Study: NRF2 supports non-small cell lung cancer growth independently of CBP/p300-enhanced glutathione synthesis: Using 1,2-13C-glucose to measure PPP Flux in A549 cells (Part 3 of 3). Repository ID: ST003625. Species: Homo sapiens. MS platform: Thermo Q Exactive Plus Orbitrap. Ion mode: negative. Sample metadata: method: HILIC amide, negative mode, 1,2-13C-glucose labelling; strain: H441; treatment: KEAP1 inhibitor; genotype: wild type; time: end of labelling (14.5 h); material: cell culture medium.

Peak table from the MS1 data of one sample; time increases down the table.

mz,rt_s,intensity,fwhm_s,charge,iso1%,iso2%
525.040,58,1.2e5,3,-,-,-
295.264,58,1.2e5,3,-,-,-
168.985,58,1.1e5,3,-,-,-
538.411,58,1.0e5,3,-,-,-
295.155,58,1.0e5,2,-,-,-
493.183,58,8.7e4,4,-,-,-
641.016,58,8.5e4,3,-,-,-
153.022,58,8.4e4,2,-,-,-
225.025,58,1.4e6,3,-,-,-
219.102,58,1.1e6,2,1,17,-
237.149,58,6.8e5,2,-,-,-
359.047,58,6.8e5,3,1,32,-
277.144,58,4.6e5,3,-,-,-
345.032,58,4.3e5,2,-,-,-
104.024,58,4.0e5,2,-,-,-
224.031,58,3.8e5,3,-,-,-
171.102,58,3.0e5,5,-,-,-
315.254,58,2.9e5,2,-,-,-
63.808,58,2.9e5,3,-,-,-
376.042,58,2.7e5,4,-,-,-
279.233,58,2.6e5,3,-,-,-
389.291,58,2.4e5,2,-,-,-
539.504,58,2.3e5,2,-,-,-
338.239,58,2.3e5,3,-,-,-
267.233,58,2.2e5,4,-,-,-
285.065,58,2.2e5,3,-,-,-
135.944,58,2.1e5,1,-,-,-
232.979,58,1.7e5,2,-,-,-
413.222,58,1.7e5,3,-,-,-
375.258,58,1.6e5,3,-,-,-
221.154,58,1.4e5,4,-,-,-
439.265,58,1.4e5,3,-,-,-
138.029,58,1.3e5,3,-,-,-
95.980,58,1.3e5,4,-,-,-
93.036,58,1.2e5,4,-,-,-
171.873,58,1.1e5,3,-,-,-
242.055,58,3.6e5,3,-,-,-
140.024,58,2.2e5,2,-,-,-
511.473,58,1.8e5,2,-,-,-
217.011,58,1.7e5,2,-,-,-
393.268,58,1.7e5,3,-,-,-
183.138,58,1.5e5,7,-,-,-
449.043,58,1.4e5,4,-,-,-
343.285,58,1.4e5,4,-,-,-
585.008,58,1.3e5,3,-,-,-
330.273,58,1.2e5,3,-,-,-
158.126,58,1.0e5,4,-,-,-
566.998,58,8.1e4,3,-,-,-
630.485,59,6.8e5,3,1,39,-
482.783,59,1.8e5,3,-,-,-
298.046,59,1.4e6,3,-,-,-
299.044,59,1.1e6,3,1,14,-
433.012,59,1.0e6,3,1,41,21
315.058,59,9.8e5,3,1,14,-
337.236,59,8.5e5,3,-,-,-
240.064,59,7.2e5,3,-,-,-
241.063,59,5.3e5,3,-,-,-
357.014,59,3.9e5,4,-,-,-
492.180,59,3.5e5,4,-,-,-
451.022,59,2.9e5,2,-,-,-
495.300,59,2.5e5,2,-,-,-
193.090,59,2.4e5,4,-,-,-
323.220,59,2.4e5,3,-,-,-
433.317,59,2.0e5,2,-,-,-
226.024,59,1.6e5,3,-,-,-
387.229,59,1.4e5,2,-,-,-
439.247,59,1.3e5,2,-,-,-
211.133,59,1.3e5,6,-,-,-
203.110,59,1.1e5,3,-,-,-
187.097,59,1.1e5,5,-,-,-
254.220,59,9.3e4,3,-,-,-
422.257,59,8.0e4,3,-,-,-
253.217,59,3.1e5,4,-,-,-
317.212,59,2.7e5,3,-,-,-
510.989,59,1.2e5,6,-,-,-
142.040,59,1.2e5,4,-,-,-
106.040,59,7.0e5,1,-,-,-
207.011,59,6.3e5,3,-,-,-
505.049,59,2.6e5,3,1,37,-
390.847,59,2.5e5,9,-,-,-
359.030,59,1.4e5,4,-,-,-
164.045,59,1.4e5,2,-,-,-
374.281,59,1.3e5,3,-,-,-
355.158,59,1.3e5,4,-,-,-
377.039,59,1.2e5,1,-,-,-
128.996,59,1.0e5,2,-,-,-
278.148,59,9.4e4,1,-,-,-
88.969,59,9.1e4,3,-,-,-
134.062,59,8.8e4,4,-,-,-
309.205,59,8.0e4,3,-,-,-
392.846,60,2.5e5,8,-,-,-
118.029,60,1.9e5,6,-,-,-
178.841,60,8.1e4,3,-,-,-
285.029,60,1.2e5,6,-,-,-
141.091,60,1.1e5,6,-,-,-
680.065,60,9.7e4,1,-,-,-
121.040,60,8.5e4,6,-,-,-
101.023,60,8.7e5,6,-,-,-
158.060,60,4.2e5,3,-,-,-
208.934,60,4.2e5,7,-,-,-
427.032,60,4.0e5,2,1,33,57
130.040,60,3.3e5,2,-,-,-
178.061,60,2.7e5,3,-,-,-
116.024,60,2.7e5,5,-,-,-
122.035,60,2.4e5,3,-,-,-
445.200,60,1.7e5,3,-,-,-
144.056,60,1.7e5,3,-,-,-
176.842,60,1.5e5,4,-,-,-
421.281,60,1.4e5,2,-,-,-
323.189,60,1.4e5,2,-,-,-
378.053,60,1.3e5,2,-,-,-
305.082,60,1.2e5,3,-,-,-
173.003,60,1.1e5,9,-,-,-
231.123,60,9.7e4,2,-,-,-
180.839,60,8.4e4,12,-,-,-
117.927,60,1.2e6,10,1,8,-
606.047,60,3.4e5,2,1,33,26
213.185,60,3.1e5,5,-,-,-
118.040,60,3.0e5,4,-,-,-
514.018,60,2.4e5,3,1,25,-
528.070,60,1.9e5,4,-,-,-
171.065,60,1.5e5,17,-,-,-
107.024,60,1.3e5,2,-,-,-
390.203,60,1.3e5,3,-,-,-
295.228,60,1.2e5,4,-,-,-
530.049,60,1.2e5,2,-,-,-
314.995,60,1.1e5,5,-,-,-
111.019,60,1.0e5,6,-,-,-
421.155,60,8.1e4,3,-,-,-
209.118,60,7.6e4,8,-,-,-
249.970,61,8.4e5,142,-,-,-
277.181,61,7.7e5,3,1,17,-
118.926,61,3.0e5,10,-,-,-
149.993,61,2.5e5,5,-,-,-
169.876,61,2.4e5,4,-,-,-
134.035,61,2.0e5,4,-,-,-
155.070,61,1.8e5,8,-,-,-
96.008,61,1.8e5,6,-,-,-
448.174,61,1.7e5,2,-,-,-
162.055,61,1.7e5,2,-,-,-
154.946,61,1.5e5,6,-,-,-
127.075,61,1.5e5,5,-,-,-
132.055,61,1.5e5,4,-,-,-
579.028,61,1.5e5,2,-,-,-
190.883,61,1.4e5,5,-,-,-
105.044,61,1.3e5,4,-,-,-
148.050,61,1.2e5,5,-,-,-
169.086,61,1.2e5,5,-,-,-
280.115,61,1.2e5,2,-,-,-
304.079,61,1.1e5,2,-,-,-
198.113,61,1.0e5,3,-,-,-
169.873,61,9.7e4,4,-,-,-
666.013,61,9.1e4,2,-,-,-
88.003,61,8.4e4,2,-,-,-
255.098,61,8.2e4,2,-,-,-
199.006,61,2.8e5,3,-,-,-
333.220,61,2.8e5,3,1,20,41
593.130,61,1.6e5,2,-,-,-
239.092,61,1.6e5,3,-,-,-
359.993,61,8.6e4,3,-,-,-
309.171,61,1.3e5,4,-,-,-
197.092,61,1.2e5,3,-,-,-
326.139,61,1.2e5,3,-,-,-
505.135,61,1.2e5,2,-,-,-
128.034,61,1.1e5,3,-,-,-
412.980,61,1.0e5,2,-,-,-
327.086,61,9.6e4,2,-,-,-
449.312,61,9.3e4,3,-,-,-
386.161,61,8.7e4,2,-,-,-
138.018,61,7.1e5,2,-,-,-
199.170,61,7.0e5,4,1,14,-
439.999,61,4.7e5,3,1,28,19
316.187,61,1.2e5,2,-,-,-
379.001,61,8.3e4,3,-,-,-
275.165,61,7.7e4,2,-,-,-
269.212,62,1.1e6,3,1,18,-
149.008,62,8.5e5,3,-,-,-
226.060,62,6.5e5,3,1,16,-
211.046,62,5.5e5,3,-,-,-
377.003,62,3.6e5,5,-,-,-
358.993,62,2.6e5,6,-,-,-
137.023,62,1.9e5,4,-,-,-
155.107,62,1.3e5,20,-,-,-
151.024,62,1.2e5,2,-,-,-
339.200,62,8.9e4,4,-,-,-
150.008,62,8.9e4,2,-,-,-
151.005,62,7.7e4,2,-,-,-
263.165,62,5.7e5,3,1,18,-
185.154,62,2.9e5,100,-,-,-
378.004,62,1.6e5,3,-,-,-
208.046,62,1.4e5,3,-,-,-
120.055,62,1.1e5,3,-,-,-
353.013,62,8.8e5,3,1,23,47
68.013,62,6.8e5,3,-,-,-
301.023,62,6.4e5,3,1,14,-
143.070,62,2.3e5,31,-,-,-
243.036,62,2.1e5,2,-,-,-
124.000,62,2.1e5,4,-,-,-
591.995,62,1.6e5,3,1,55,-
301.005,62,1.5e5,5,-,-,-
287.044,62,1.3e5,3,-,-,-
136.015,62,9.8e4,2,-,-,-
317.037,62,8.6e4,2,-,-,-
292.946,62,7.7e4,5,-,-,-
187.060,62,7.6e4,5,-,-,-
300.025,62,8.3e5,3,1,9,11
447.134,62,6.6e5,3,1,23,-
242.037,62,2.1e5,3,-,-,-
213.055,62,1.8e5,2,-,-,-
253.123,62,1.7e5,3,-,-,-
405.249,62,1.5e5,2,-,-,-
531.023,62,1.3e5,2,-,-,-
84.950,62,1.2e5,3,-,-,-
301.060,62,1.2e5,3,-,-,-
255.196,62,1.2e5,4,-,-,-
507.007,62,8.9e4,3,-,-,-
135.044,63,3.2e5,2,-,-,-
159.065,63,3.1e5,3,-,-,-
144.044,63,2.0e5,3,-,-,-
136.050,63,2.0e5,1,-,-,-
301.213,63,9.4e4,3,-,-,-
248.948,63,7.9e4,4,-,-,-
315.229,63,3.5e5,2,-,-,-
443.035,63,2.2e5,2,-,-,-
116.933,63,1.7e5,12,-,-,-
248.080,63,1.4e5,3,-,-,-
125.990,63,8.9e4,2,-,-,-
394.844,63,8.3e4,11,-,-,-
94.029,63,8.2e4,9,-,-,-
180.033,63,7.9e4,3,-,-,-
549.181,63,7.8e4,3,-,-,-
110.023,63,7.7e4,7,-,-,-
121.028,63,1.0e6,2,1,10,-
96.959,63,8.9e5,3,-,-,-
151.039,63,7.3e5,3,-,-,-
109.039,63,6.5e5,3,1,8,-
92.024,63,5.4e5,3,-,-,-
248.846,63,5.0e5,4,-,-,-
532.028,63,4.4e5,3,1,46,27
82.953,63,3.1e5,3,-,-,-
95.024,63,3.0e5,4,-,-,-
356.171,63,2.7e5,3,1,29,-
195.905,63,2.3e5,8,-,-,-
505.010,63,2.1e5,3,1,20,-
209.968,63,1.9e5,3,-,-,-
253.144,63,1.7e5,3,-,-,-
236.105,63,1.5e5,3,-,-,-
249.022,63,1.5e5,2,-,-,-
456.031,63,1.5e5,3,-,-,-
221.154,63,1.4e5,2,-,-,-
150.001,63,1.3e5,3,-,-,-
257.175,63,1.0e5,4,-,-,-
171.011,63,8.8e4,4,-,-,-
127.050,63,7.6e4,4,-,-,-
311.222,64,1.5e5,4,-,-,-
329.152,64,8.1e4,2,-,-,-
441.301,64,9.5e4,2,-,-,-
271.228,64,4.2e5,4,1,17,-
383.176,64,2.1e5,2,1,22,70
347.199,64,2.0e5,3,-,-,-
446.172,64,1.5e5,2,-,-,-
241.181,64,1.4e5,6,-,-,-
448.169,64,8.1e4,3,-,-,-
171.138,64,3.8e5,31,-,-,-
107.035,64,1.7e5,2,-,-,-
145.051,64,1.7e5,2,-,-,-
180.102,64,1.6e5,2,-,-,-
124.050,64,1.1e5,1,-,-,-
449.150,64,9.2e4,4,-,-,-
256.961,65,8.2e4,7,-,-,-
313.931,65,1.4e5,5,-,-,-
61.019,65,1.2e5,1,-,-,-
267.160,65,1.1e5,3,-,-,-
227.165,65,1.4e5,5,-,-,-
169.876,66,2.2e5,2,-,-,-
249.100,66,5.0e5,7,-,-,-
248.843,66,3.3e5,1,-,-,-
110.974,66,1.5e5,3,-,-,-
120.055,66,1.2e5,4,-,-,-
182.045,66,1.1e5,3,-,-,-
287.984,66,8.6e4,12,-,-,-
517.976,66,3.1e5,4,1,36,-
365.980,66,2.4e5,4,1,24,-
169.833,66,1.5e5,6,-,-,-
248.994,66,1.4e5,27,-,-,-
167.836,66,1.4e5,7,-,-,-
415.234,66,1.3e5,2,-,-,-
221.081,67,1.2e5,3,-,-,-
167.060,67,8.0e4,3,-,-,-
97.039,67,8.3e5,3,-,-,-
194.855,67,2.1e5,4,-,-,-
313.238,67,8.6e4,7,-,-,-
243.899,67,4.0e5,3,-,-,-
115.919,67,2.6e5,3,-,-,-
129.990,67,2.4e5,5,-,-,-
223.872,67,2.1e5,3,-,-,-
169.876,67,2.0e5,2,-,-,-
245.894,67,1.5e5,3,-,-,-
604.851,67,1.3e5,5,-,-,-
231.943,67,1.2e5,3,-,-,-
248.894,67,1.0e5,2,-,-,-
129.054,68,9.5e5,1,-,-,-
259.166,68,4.4e5,2,-,-,-
221.874,68,3.0e5,3,-,-,-
162.913,68,2.8e5,3,-,-,-
199.144,68,1.6e5,2,-,-,-
200.128,68,1.4e5,2,-,-,-
159.918,68,1.2e5,2,-,-,-
436.970,68,1.2e5,5,-,-,-
519.974,68,9.5e4,3,-,-,-
219.977,68,9.5e4,4,-,-,-
163.911,68,8.2e4,3,-,-,-
301.015,68,7.8e4,4,-,-,-
162.939,68,1.1e5,6,-,-,-
106.040,68,1.0e6,1,-,-,-
315.254,68,5.2e5,2,1,18,-
377.003,68,1.4e5,3,-,-,-
606.850,68,1.1e5,5,-,-,-
353.049,68,6.9e5,3,1,27,5
136.890,68,5.7e5,5,-,-,-
135.894,68,2.0e5,5,-,-,-
132.867,68,1.9e5,6,-,-,-
562.874,68,1.3e5,3,-,-,-
303.984,68,1.3e5,3,-,-,-
240.902,68,1.2e5,3,-,-,-
245.150,68,1.1e5,2,-,-,-
348.898,68,9.6e4,5,-,-,-
287.197,68,8.3e4,3,-,-,-
198.850,68,8.3e4,2,-,-,-
302.985,69,3.8e5,4,-,-,-
401.088,69,3.6e5,3,1,19,-
60.019,69,2.0e5,1,-,-,-
196.852,69,1.8e5,4,-,-,-
213.149,69,1.3e5,6,-,-,-
132.899,69,1.2e5,3,-,-,-
430.991,69,1.1e5,3,-,-,-
148.969,69,1.0e5,7,-,-,-
464.083,69,9.7e4,2,-,-,-
432.988,69,8.9e4,2,-,-,-
209.118,69,9.8e5,3,1,13,-
226.006,69,8.1e5,2,1,9,-
143.107,69,7.2e5,5,-,-,-
307.013,69,3.6e5,2,-,-,-
303.039,69,2.8e5,2,1,22,-
242.007,69,2.4e5,2,-,-,-
169.876,69,2.2e5,1,-,-,-
199.133,69,1.8e5,8,-,-,-
253.144,69,1.8e5,2,-,-,-
382.012,69,1.7e5,3,1,30,27
285.029,69,1.2e5,2,-,-,-
143.990,69,1.2e5,6,-,-,-
329.099,69,8.2e4,2,-,-,-
281.983,69,7.7e4,11,-,-,-
243.018,69,5.1e5,2,-,-,-
308.010,69,2.5e5,3,-,-,-
560.875,69,1.9e5,6,-,-,-
239.032,69,1.8e5,3,-,-,-
244.017,69,9.8e4,2,-,-,-
201.905,69,8.1e4,6,-,-,-
383.991,69,7.6e4,3,-,-,-
127.001,69,6.1e5,2,-,-,-
227.041,69,8.1e4,2,-,-,-
127.039,69,7.7e4,2,-,-,-
289.024,70,1.6e5,2,-,-,-
358.993,70,9.4e4,4,-,-,-
457.004,70,7.5e4,2,-,-,-
248.962,70,7.2e5,39,-,-,-
248.846,70,5.2e5,5,-,-,-
278.995,70,3.3e5,3,-,-,-
167.019,70,2.5e5,2,-,-,-
280.992,70,1.5e5,3,-,-,-
387.254,70,1.2e5,2,-,-,-
171.831,70,8.6e4,5,-,-,-
339.904,70,2.7e5,19,-,-,-
169.876,70,2.1e5,2,-,-,-
214.033,70,8.1e4,3,-,-,-
82.028,70,1.9e5,13,-,-,-
151.042,70,1.7e5,3,-,-,-
157.005,70,9.9e4,12,-,-,-
213.089,71,7.9e4,3,-,-,-
169.876,72,2.2e5,1,-,-,-
90.017,72,1.9e5,5,-,-,-
119.034,72,1.4e6,2,-,-,-
133.991,72,1.5e5,3,-,-,-
127.947,72,1.1e5,4,-,-,-
201.112,73,8.7e4,3,-,-,-
95.951,73,2.0e5,7,-,-,-
112.954,73,1.7e5,4,-,-,-
115.002,73,4.5e5,3,-,-,-
305.082,73,1.6e5,4,-,-,-
183.022,73,7.7e4,2,-,-,-
129.091,74,1.1e6,3,1,9,-
265.075,74,7.2e5,67,1,10,5
249.100,74,4.8e5,8,-,-,-
115.014,74,2.7e5,2,-,-,-
169.876,74,2.2e5,2,-,-,-
116.933,74,1.7e5,3,-,-,-
94.994,74,1.5e5,3,-,-,-
147.011,74,1.0e5,5,-,-,-
215.165,74,8.3e4,2,-,-,-
